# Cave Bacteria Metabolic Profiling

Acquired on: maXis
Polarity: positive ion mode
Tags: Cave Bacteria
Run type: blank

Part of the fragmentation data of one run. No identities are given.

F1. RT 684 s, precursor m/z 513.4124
mass:
513.4130,511.3386,510.4760,471.2394,388.3395,384.2022,379.1498,343.2205,327.2607,327.2332,317.1914,308.8145,303.3546,284.2611,284.1824,283.2676,277.2120,275.1309,257.1996,256.2672,223.1673,185.0978,158.1078,113.0437,102.0896,96.9226,88.0754,84.0445
relative abundance:
100,5,4,4,4,5,4,12,5,6,4,5,4,6,4,6,6,5,4,7,4,4,5,6,5,7,6,6

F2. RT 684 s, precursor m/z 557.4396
mass:
557.4382,555.4852,555.4383,495.2847,491.2099,422.2541,405.3222,399.1747,379.1305,341.1709,340.1766,319.2196,311.2857,299.1558,292.2307,290.2224,287.2433,281.1512,261.0779,233.0786,225.0748,223.0901,222.1291,219.1734,205.0419,172.9867,135.1132,135.0831
relative abundance:
100,7,8,8,8,9,8,9,7,9,11,9,9,11,9,8,8,10,8,8,8,7,8,10,8,9,8,9

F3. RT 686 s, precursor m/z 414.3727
mass:
414.3736,398.3524,369.2188,347.1073,342.1514,329.1832,327.2350,326.1355,311.1169,311.0853,294.1805,269.0743,248.0185,235.0994,205.1725,178.0055,177.1314,177.0864,175.1084,175.0396,163.0038,158.9685,157.0196,155.0382,135.0760,119.0918,99.0416,90.9735
relative abundance:
100,10,6,7,8,6,5,5,6,5,6,6,6,5,7,5,5,5,6,5,6,6,5,6,5,7,5,6

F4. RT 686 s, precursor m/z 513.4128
mass:
513.4124,511.2569,466.2722,453.7974,445.0826,423.3341,377.7880,361.0585,347.2888,345.2137,339.1979,323.1950,322.2415,321.2410,291.1235,283.2770,283.2655,257.2725,256.2626,255.2296,255.0656,242.0443,235.1086,233.1923,228.2302,207.0675,121.0686,102.0915
relative abundance:
100,4,5,5,5,4,5,6,4,4,5,4,6,5,4,7,8,4,9,5,4,4,4,5,5,6,5,4

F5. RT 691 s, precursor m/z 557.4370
mass:
557.4349,517.2599,507.2588,498.3531,481.0924,475.1811,471.1857,393.1434,391.2204,373.2263,355.2381,347.8586,343.2029,341.1952,321.1889,319.1757,310.1351,301.1382,284.2616,274.0724,259.0988,255.1464,255.0829,245.2177,190.9023,163.1481,90.9752,67.0982
relative abundance:
100,5,5,9,6,5,5,5,7,6,6,7,5,6,5,7,7,7,7,7,7,6,6,5,13,7,8,5

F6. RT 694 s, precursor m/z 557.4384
mass:
557.4372,555.4829,460.2741,393.2197,372.2222,372.1340,364.2007,361.1495,355.1269,353.8058,343.2188,328.2249,326.2184,325.2103,323.1631,322.9916,305.2407,301.1392,256.0689,255.2362,253.1572,233.0741,202.0131,192.9849,188.0136,158.9962,158.9686,90.9755
relative abundance:
100,7,7,8,9,7,7,9,7,8,7,8,10,8,8,6,9,7,8,8,6,7,8,7,8,7,9,9

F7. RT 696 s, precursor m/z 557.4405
mass:
557.4396,555.4390,510.4532,508.3491,488.1306,473.1743,418.0912,417.0838,414.0811,409.0644,395.2389,390.1904,389.3466,341.1744,328.2321,323.1953,244.9012,233.0802,219.0939,199.1107,194.0108,167.1953,163.1081,159.1166,149.1331,135.0900,103.0741,93.0692
relative abundance:
100,12,7,11,8,7,8,9,8,7,9,7,7,8,7,7,9,10,7,7,7,9,7,9,8,7,8,10

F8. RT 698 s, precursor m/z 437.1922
mass:
437.1925,396.2311,374.0251,355.0840,332.1822,311.1437,303.1254,301.2033,289.0977,241.1937,241.0671,231.1228,227.0551,223.8377,214.9725,211.0300,201.0470,193.0006,187.0233,186.0120,174.9864,158.9904,157.1062,153.0220,136.0197,127.1083,110.0702,105.0302
relative abundance:
100,9,8,12,8,9,9,8,11,8,10,8,11,8,8,9,8,9,8,8,8,8,9,10,8,8,8,9

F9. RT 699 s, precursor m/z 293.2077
mass:
291.2683,291.1088,278.1778,254.1374,247.9641,247.2054,237.1114,231.9516,229.9547,211.9459,204.1565,195.9584,193.1221,186.1042,154.0788,150.0660,147.1148,139.0737,135.9664,133.9753,123.0843,121.9622,119.9517,117.9598,116.9716,115.9629,110.0681,76.9302
relative abundance:
13,9,8,11,17,8,10,14,27,16,10,9,9,9,8,13,9,10,10,28,8,11,33,86,10,100,12,9

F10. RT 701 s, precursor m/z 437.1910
mass:
437.1903,435.3252,365.2308,345.1563,327.2186,327.1647,303.1141,291.2235,282.0831,281.2124,273.1034,265.1838,253.0764,243.3001,242.2811,235.0280,229.0599,210.0863,203.0641,190.9966,185.0099,181.0514,172.0612,158.9776,155.0125,125.1280,124.0829,80.9459
relative abundance:
100,11,10,8,16,10,8,8,9,9,9,9,10,12,9,9,10,8,9,9,19,10,8,8,8,9,9,13

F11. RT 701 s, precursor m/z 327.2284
mass:
327.2289,325.2112,261.8979,251.9145,245.8829,241.9197,239.8799,238.8726,235.9006,233.9015,230.8801,230.8597,220.8667,217.8814,215.8904,204.8606,202.8629,195.1189,192.8703,158.9618,141.0946,126.9673,119.9574,118.9666,118.9146,117.9580,116.9696,115.9660
relative abundance:
100,8,6,5,5,4,4,7,6,6,5,9,11,4,12,7,5,4,10,5,5,6,4,5,4,5,5,9

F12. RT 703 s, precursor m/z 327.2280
mass:
327.2278,325.2133,285.0256,280.9028,253.9072,243.8832,240.8683,238.8772,237.8923,235.8948,233.8968,230.8819,230.8615,222.8678,220.8667,217.8884,216.8920,215.8894,210.8818,194.8695,192.8733,176.9850,158.9928,133.9704,127.9657,117.9620,116.9694,90.9882
relative abundance:
100,17,5,6,9,13,6,10,10,7,9,8,11,6,7,8,10,7,9,9,7,5,9,7,6,11,11,6

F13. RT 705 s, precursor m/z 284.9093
mass:
283.1659,251.9154,246.9053,245.8820,243.8832,238.8773,235.8962,233.8981,230.8775,229.8945,228.8936,222.8630,220.8675,217.8838,215.8885,212.8772,211.8845,210.8821,204.8569,203.8884,202.8625,194.8668,193.8754,192.8718,123.1238,118.9675,116.9707,115.9631
relative abundance:
18,18,24,18,18,17,22,50,85,26,44,32,40,20,59,27,18,91,17,16,18,31,26,100,17,16,28,49

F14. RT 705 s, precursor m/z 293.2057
mass:
291.1388,247.9644,229.9520,225.1328,212.9514,211.9447,205.1543,204.1448,191.1709,185.9668,172.0925,169.1016,151.0683,149.1006,147.1145,145.1010,137.9645,137.0670,135.0798,133.9732,130.0813,125.9632,119.9546,118.9708,117.9595,116.9694,115.9632,76.9353
relative abundance:
6,7,6,7,6,19,5,5,6,7,8,7,7,7,6,6,9,7,9,16,9,11,34,9,66,11,100,9

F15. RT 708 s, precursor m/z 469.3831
mass:
469.3852,467.5347,467.3482,464.3835,447.0162,399.2934,376.2657,345.2123,337.1823,332.9977,307.2289,301.0411,285.1567,273.1743,264.1753,247.1948,225.1540,225.0407,213.0759,213.0503,209.0853,206.0610,199.0087,189.0154,184.9886,182.0480,164.1116,132.9882
relative abundance:
100,8,6,6,6,9,6,6,6,5,5,5,5,6,6,5,5,5,5,7,5,5,6,6,6,6,5,10

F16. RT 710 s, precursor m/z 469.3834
mass:
469.3846,467.5306,467.2531,466.5420,414.3778,408.7683,359.2609,355.0760,332.1346,315.1893,303.1483,301.9623,301.2097,301.1821,272.9933,255.0981,242.3059,231.0620,213.0094,205.1059,203.0217,199.0240,198.0618,192.9920,185.0073,174.0984,159.0102,138.1046
relative abundance:
100,8,5,5,5,6,5,5,4,5,5,5,5,6,6,5,4,5,5,5,5,5,5,6,5,5,4,8

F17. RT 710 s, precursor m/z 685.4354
mass:
685.4351,683.5403,683.4402,683.3669,649.9355,636.6107,604.2518,515.4850,505.3564,439.2368,417.2679,387.2006,385.1703,382.3316,381.3295,381.2906,355.9868,353.2654,351.2454,336.2007,316.1987,287.1470,270.2839,233.0727,215.0363,205.0092,135.0452,133.0843
relative abundance:
100,9,6,6,7,8,8,8,9,6,7,7,7,6,7,6,6,9,6,6,7,6,7,8,9,8,7,7

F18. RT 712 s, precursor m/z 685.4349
mass:
685.4340,683.4385,683.3726,683.2895,647.4567,641.5724,640.4653,554.3638,552.3157,479.8812,474.1677,453.3306,437.1809,429.0701,355.1637,353.2664,351.2498,349.1798,335.1674,331.3101,327.2306,322.2336,315.1894,281.1334,279.0641,276.1265,269.0443,162.0582
relative abundance:
100,6,7,5,9,7,6,7,6,5,5,9,7,6,6,8,10,6,8,5,5,5,6,5,7,6,5,8

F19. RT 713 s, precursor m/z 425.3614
mass:
425.3623,375.2236,339.1618,333.3298,213.0225,201.0175,200.9974,199.0025,189.0036,187.0249,185.0101,176.9862,174.9962,173.0090,172.9918,165.0101,160.9962,157.0173,152.9983,146.0182,141.0057,138.9854,131.0014,127.9823,127.0104,126.9731,116.9693,90.9812
relative abundance:
100,8,7,7,7,7,9,10,8,7,12,7,9,15,12,7,7,10,7,6,7,7,7,9,6,6,8,7

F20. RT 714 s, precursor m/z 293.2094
mass:
276.1143,249.8787,247.9657,229.9596,213.9430,211.9450,193.0872,187.1480,172.1224,158.9612,149.0968,137.0703,135.9671,133.9736,126.9656,125.9659,123.9333,122.0989,121.9540,121.0994,120.9245,119.9564,118.9586,117.9603,116.9725,115.9637,107.0820,91.0760
relative abundance:
7,6,8,26,7,18,8,7,7,6,6,8,7,9,7,9,6,6,7,6,7,9,7,82,7,100,7,8

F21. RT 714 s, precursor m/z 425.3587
mass:
425.3589,423.2670,359.2026,341.1999,335.1450,203.0235,199.0287,198.9988,187.0064,186.9849,185.0099,184.9878,173.9964,172.9818,170.9955,169.0476,158.9889,157.0115,155.0392,153.0269,152.9851,145.0181,141.0261,140.9988,139.0057,118.9883,116.9868,116.9710
relative abundance:
100,7,7,6,7,6,7,7,6,6,10,9,6,5,6,6,8,11,9,5,6,6,6,6,6,7,6,7

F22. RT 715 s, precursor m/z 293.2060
mass:
291.2567,254.2831,254.1532,252.0155,250.1823,247.9674,247.1656,236.8638,229.9566,226.8604,219.0045,213.9374,211.9450,205.1564,205.0948,193.1276,188.9214,185.9741,136.0868,135.9664,133.9724,125.9612,119.9517,118.9667,117.9589,116.9718,115.9634,113.0262
relative abundance:
9,8,14,9,9,16,9,9,14,9,8,10,10,11,9,7,11,9,12,8,19,13,15,11,45,9,100,10

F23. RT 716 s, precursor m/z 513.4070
mass:
513.4092,511.3976,446.1400,443.1430,440.1311,413.2075,365.1952,333.1410,328.2238,327.2271,309.1745,284.2931,284.2690,283.2585,280.0758,257.2612,256.2596,255.2081,247.1685,245.9200,241.0534,213.0201,205.0795,195.0567,189.0023,170.9931,167.9990,135.1176
relative abundance:
100,9,7,9,7,6,7,6,7,7,6,10,16,17,6,7,26,7,7,6,6,6,8,7,7,6,7,7

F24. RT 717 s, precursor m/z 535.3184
mass:
535.3219,497.0370,494.0148,493.3258,468.0334,448.1281,399.1861,359.8059,351.2429,336.8003,334.9685,323.1184,321.0762,309.9789,284.0452,282.2747,243.1318,233.0760,222.0496,216.8757,167.0701,157.0978,155.0812,142.1275,130.9960,126.0520,111.0394,90.9783
relative abundance:
100,9,8,9,9,9,10,10,9,9,11,9,10,10,11,13,8,8,11,10,13,9,9,11,10,11,11,11

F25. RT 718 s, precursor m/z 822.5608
mass:
822.5599,820.9220,757.5027,690.9725,642.4464,640.9459,621.4269,612.9034,606.3101,583.8914,555.8816,525.3320,487.3500,483.9813,467.8087,439.3115,437.1850,409.7685,400.2565,379.1895,373.2307,320.1341,247.8291,235.1285,206.1376,187.1250,181.0460,157.1083
relative abundance:
100,12,12,13,12,14,13,12,12,12,13,20,18,12,15,13,14,16,13,15,19,11,12,12,17,12,11,16

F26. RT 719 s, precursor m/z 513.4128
mass:
513.4131,511.4846,473.3323,471.1811,448.2236,445.1376,445.0624,443.1497,434.4144,425.1302,423.3614,397.9386,372.0213,345.2072,344.2233,343.2203,335.1708,326.0915,305.2395,301.1380,289.1621,283.2586,275.2813,274.0689,256.2624,189.0090,174.9628,171.0047
relative abundance:
100,6,4,4,5,4,4,5,5,4,5,4,5,4,4,13,4,5,4,4,4,20,4,4,10,4,5,4

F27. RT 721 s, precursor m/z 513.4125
mass:
513.4127,511.3961,469.1307,453.1623,451.8345,446.1147,415.8095,385.1996,383.1268,344.2245,343.2197,339.1023,333.2856,328.2434,327.2226,323.1591,318.7788,316.7908,297.2466,284.2838,283.2662,274.2705,259.1250,256.3148,256.2664,219.1377,211.1000,204.0947
relative abundance:
100,5,5,4,5,4,5,5,6,8,12,5,4,4,6,5,5,7,5,4,13,5,5,6,11,5,4,4

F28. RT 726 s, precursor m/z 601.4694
mass:
601.4657,599.5923,598.7603,598.5171,559.1771,557.5425,557.4205,531.1600,455.0895,434.2415,383.0373,375.2074,360.0053,329.1686,328.2300,323.1876,316.2002,302.1227,301.1456,279.2240,273.0898,268.1586,264.1633,197.1323,191.9037,181.9548,179.0013,158.9634
relative abundance:
100,7,6,6,6,8,7,6,8,6,6,6,7,8,10,7,7,6,10,7,7,8,7,7,7,7,8,15

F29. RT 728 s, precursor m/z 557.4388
mass:
557.4375,555.4276,554.8655,512.3223,469.2511,465.3708,442.1641,421.2504,373.2238,371.2212,358.9650,356.7914,343.2182,329.2478,327.2311,287.1580,275.1632,274.0827,261.1029,255.0611,253.1820,250.1893,234.0306,233.0707,215.1772,195.9924,194.0049,148.0812
relative abundance:
100,11,8,8,6,6,9,8,8,11,6,8,6,7,8,6,9,7,6,6,7,7,6,6,9,10,7,7

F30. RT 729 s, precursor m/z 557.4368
mass:
557.4365,555.3902,555.2294,511.7407,391.2181,389.1931,375.2525,371.2011,351.2402,345.2605,342.1759,329.2376,327.3237,323.1682,303.2284,296.2184,279.1435,278.1381,250.1886,232.9912,208.1752,207.1097,206.9838,178.0871,169.0916,159.1208,151.8049,119.9553
relative abundance:
100,13,7,9,8,8,11,8,9,9,7,9,8,9,8,8,7,10,8,8,11,8,9,11,9,7,9,9

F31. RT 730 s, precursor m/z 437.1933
mass:
437.1902,435.3233,434.3646,417.0942,381.1891,371.2855,369.1398,351.1770,315.1681,313.1709,310.0824,304.1256,303.1201,301.2138,255.0542,213.1346,210.0927,206.0041,199.0059,191.0010,189.0045,186.2237,158.9955,158.9680,139.0058,130.1587,101.0734,91.0547
relative abundance:
100,8,9,9,9,9,8,8,8,8,8,11,14,13,14,10,9,8,9,10,12,9,9,12,8,8,13,9

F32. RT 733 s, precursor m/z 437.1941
mass:
437.1932,435.3270,431.2472,391.1991,304.1192,303.1167,301.2108,296.1164,271.1156,271.0567,270.3123,263.1237,224.2577,214.2543,213.1118,203.0111,190.9024,186.9843,184.9944,181.0548,177.0058,174.9841,174.0834,172.9862,158.9682,151.0542,132.0000,98.9742
relative abundance:
100,20,9,9,8,8,11,9,9,9,8,8,8,9,9,9,11,9,9,9,9,10,12,8,9,10,9,9

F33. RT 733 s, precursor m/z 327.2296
mass:
327.2301,325.3135,325.2130,281.1937,274.9290,263.8914,251.9100,245.8793,243.8884,240.8777,238.8783,235.8967,233.9007,230.8689,228.8910,222.8646,220.8714,217.8881,215.8906,210.8861,204.8624,202.8652,196.8782,128.9610,126.9686,116.9749,115.9636,105.0692
relative abundance:
100,5,17,7,5,6,8,7,6,8,10,6,17,5,8,6,7,10,14,8,5,6,5,5,9,5,15,6

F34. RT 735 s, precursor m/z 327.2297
mass:
327.2296,325.2132,281.1472,269.9258,261.8948,257.1440,245.0346,244.8857,243.8847,238.8782,236.8967,235.8971,234.9028,233.8976,231.8615,230.8638,228.8963,222.8640,220.8699,216.8872,215.8891,210.8978,202.8640,192.8741,161.0956,116.9672,115.9631,95.0838
relative abundance:
100,12,9,5,8,5,5,11,6,7,7,11,5,15,6,6,8,6,5,7,12,5,8,7,5,5,9,6

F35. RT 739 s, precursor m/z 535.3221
mass:
535.3260,519.7739,508.4745,493.2559,490.4609,455.8453,453.8105,385.0908,379.7188,368.1109,365.0661,363.7911,355.2543,353.2377,325.1028,307.9870,307.9556,301.1415,247.8246,245.0785,205.1414,183.0669,171.0547,162.9050,161.0531,155.0309,149.0093,146.9106
relative abundance:
100,11,11,10,11,9,11,10,11,9,10,9,10,10,11,9,11,12,14,10,10,9,9,9,11,10,9,10

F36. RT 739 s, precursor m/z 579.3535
mass:
579.3480,533.3896,521.3431,465.2730,403.1598,402.0709,373.2267,373.0625,369.9744,347.0891,343.1857,329.2429,328.2237,327.2341,324.1644,307.1956,306.9657,301.1375,299.1968,291.1644,287.2027,266.0765,255.0520,223.1018,183.9636,151.0937,142.1314,126.9700
relative abundance:
100,9,7,7,10,7,7,7,7,8,7,7,9,19,10,7,7,6,13,7,7,7,7,8,8,7,8,7

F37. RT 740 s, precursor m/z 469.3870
mass:
469.3855,467.5374,467.2751,466.5348,445.4777,442.2195,432.3308,421.2148,384.9780,380.2112,355.2583,341.1709,303.3546,301.2119,301.1532,287.1704,262.0938,252.0074,239.0573,236.0792,227.0563,227.0354,225.0808,214.2612,201.0199,199.0239,184.9814,131.0066
relative abundance:
100,4,5,4,4,4,4,4,4,4,4,7,4,4,4,8,4,4,7,5,4,4,4,5,5,5,5,5

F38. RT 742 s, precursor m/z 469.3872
mass:
469.3892,467.5328,467.3212,403.1165,401.2150,385.3489,357.2001,351.8871,337.1152,316.1906,302.2238,301.1500,291.1039,279.0256,261.1070,247.8657,242.9023,241.0772,214.2517,213.0488,211.0833,205.0165,185.0071,174.9927,172.0157,170.9969,170.0089,129.1025
relative abundance:
100,3,3,4,4,6,3,3,3,3,4,4,3,4,4,5,3,3,3,4,4,7,3,7,3,7,3,3

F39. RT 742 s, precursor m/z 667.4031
mass:
667.4020,665.5566,665.5120,665.4059,664.5991,664.5304,652.2992,492.9919,485.3727,478.1346,431.1086,409.3022,367.1603,366.2222,359.2185,349.2372,343.2293,341.1969,341.0170,330.2488,327.2361,325.2108,315.1946,311.3070,297.1995,255.0524,243.1347,213.8620
relative abundance:
100,13,15,10,10,10,12,10,10,15,9,11,10,11,11,10,10,14,11,11,10,11,10,10,12,11,14,11

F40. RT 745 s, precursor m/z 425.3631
mass:
425.3626,367.3460,359.2137,343.2066,338.1591,337.1706,287.1633,237.1256,221.0940,209.0842,203.0463,200.9951,199.0282,193.0160,190.0148,185.0121,179.0049,174.9981,172.9872,170.9930,169.0774,167.0480,163.8635,160.9931,158.9742,155.0735,152.0021,116.9727
relative abundance:
100,7,8,8,6,8,7,6,7,7,7,10,6,7,7,14,6,7,6,8,6,7,7,11,7,7,6,6

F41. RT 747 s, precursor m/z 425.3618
mass:
425.3609,341.1998,335.1474,325.1465,235.1002,225.0453,219.0296,217.0357,213.0780,199.0206,199.0084,197.0772,185.0440,184.9869,184.0341,179.0392,174.9875,167.0395,161.9958,160.9854,152.9739,150.9694,149.1019,147.0820,147.0140,132.9937,116.9683,101.0760
relative abundance:
100,12,8,11,7,11,7,9,8,8,8,8,7,9,9,8,10,10,8,11,8,8,9,7,8,7,8,8

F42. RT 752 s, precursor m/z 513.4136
mass:
513.4127,511.1814,389.1940,382.9876,380.2190,376.2410,359.0488,345.1922,345.1405,343.2250,343.1124,327.2298,301.1702,292.2001,283.2639,271.1264,257.2735,256.2639,246.1130,233.0804,215.1487,193.0265,185.1276,181.9499,149.1381,140.0749,99.0952,99.0675
relative abundance:
100,5,4,4,4,5,4,4,4,4,4,7,4,4,8,4,4,5,4,5,5,5,4,5,6,7,5,4

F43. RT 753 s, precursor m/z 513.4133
mass:
513.4142,470.3683,465.3292,455.2307,448.0197,444.8193,402.1351,346.4010,345.2033,344.2917,344.2339,343.2200,328.3152,328.2252,325.8455,325.2071,319.1416,301.2119,283.2610,275.1145,257.2677,256.2633,255.0714,246.1037,205.0391,191.0679,156.0450,140.0655
relative abundance:
100,5,6,5,6,6,6,6,5,6,5,6,7,5,5,6,5,5,10,5,6,13,5,6,6,7,5,5

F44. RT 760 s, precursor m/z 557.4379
mass:
557.4401,555.5607,555.4435,554.5210,513.1821,503.3693,459.1412,423.2084,421.2600,395.0554,387.1826,371.2187,351.2386,343.2304,323.1672,315.2122,315.1875,307.1787,303.1264,290.8190,256.0640,238.7594,233.0754,210.0103,177.1292,170.9900,133.9973,119.0845
relative abundance:
100,8,8,13,9,7,6,12,7,10,9,7,7,9,7,8,7,6,8,8,9,6,13,6,7,7,8,7

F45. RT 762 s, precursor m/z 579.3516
mass:
579.3539,576.6395,576.4151,491.2809,460.2404,459.1413,444.1491,433.1045,411.2833,393.1888,389.2061,374.2256,373.2295,363.2119,352.2900,344.2182,329.2490,327.2271,301.1432,295.1197,293.1764,273.1794,243.0759,230.2548,220.0545,150.0962,139.0347,99.1210
relative abundance:
100,9,16,10,9,10,9,9,9,9,11,9,15,10,9,9,10,20,16,8,11,10,12,9,10,9,11,17

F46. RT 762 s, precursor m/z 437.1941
mass:
437.1943,395.4146,388.1828,362.1894,353.2417,353.1296,331.1904,327.2261,313.1613,303.1158,301.1497,299.1214,298.3449,289.2243,284.2963,265.0952,243.0911,240.1034,238.9897,233.0076,189.0099,177.0047,174.9847,172.9868,158.0103,149.0191,118.9855,97.1008
relative abundance:
100,9,9,9,8,9,8,15,11,9,8,9,9,10,10,9,8,9,10,8,8,8,10,8,8,8,9,11

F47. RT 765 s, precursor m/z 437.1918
mass:
437.1939,435.2321,435.1882,395.2517,374.2416,371.1971,351.1593,328.0623,327.2261,325.1891,315.1597,313.1646,313.1219,305.1882,303.1260,301.2146,301.1525,300.0841,271.0701,270.3146,268.1391,217.0524,197.9844,189.0259,163.9772,158.0174,126.9407,99.0969
relative abundance:
100,9,9,10,9,8,8,8,11,8,8,9,10,10,8,10,8,8,9,16,9,13,9,9,10,8,8,10

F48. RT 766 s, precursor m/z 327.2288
mass:
327.2278,325.2463,325.2124,263.8882,261.8901,256.8884,253.9000,243.8852,240.8734,238.8815,237.8945,234.8976,233.8962,228.8940,222.8631,220.8675,216.8872,215.8905,212.8783,210.8813,202.8618,130.9810,128.9686,123.1131,117.9623,115.9636,100.0826,98.9622
relative abundance:
100,7,11,6,7,7,8,20,5,14,6,6,14,6,5,10,11,18,6,17,8,6,5,5,8,9,7,5

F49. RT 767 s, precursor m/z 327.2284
mass:
327.2271,325.2120,267.1785,264.1169,256.8855,251.9079,245.8795,244.8853,240.1541,238.8790,237.0591,235.8942,234.9002,233.8982,232.8556,220.8682,215.8854,210.8848,207.0750,202.8694,157.1035,135.9732,131.0490,118.9662,117.9597,116.9696,115.9637,97.9521
relative abundance:
100,15,5,6,7,8,7,9,6,16,6,7,7,10,13,11,9,6,6,5,6,5,6,7,9,9,12,6

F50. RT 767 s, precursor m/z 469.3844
mass:
469.3842,467.5328,466.5336,450.3252,399.2713,382.0946,349.9630,343.1615,341.1806,335.2174,308.8090,302.7816,245.0864,227.1417,203.0189,202.1221,201.1652,194.0068,193.1025,187.0788,185.0078,184.8921,181.0515,175.9947,167.0426,160.0422,140.0715,88.1121
relative abundance:
100,5,6,6,5,8,5,5,6,6,6,7,7,6,8,6,6,5,5,5,5,6,10,8,5,6,7,8

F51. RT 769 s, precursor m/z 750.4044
mass:
747.6317,713.3670,712.3804,712.1484,711.3730,710.3798,709.3763,706.1180,701.6143,695.3320,694.6028,693.3370,674.5175,653.4661,631.4141,591.4841,520.3045,495.3732,445.1798,445.1297,373.2311,371.2495,344.2271,331.1746,327.2239,206.1060,175.9495,119.0443
relative abundance:
3,7,26,4,41,62,100,3,4,6,3,5,4,4,4,4,4,4,3,3,8,5,4,4,4,4,4,4
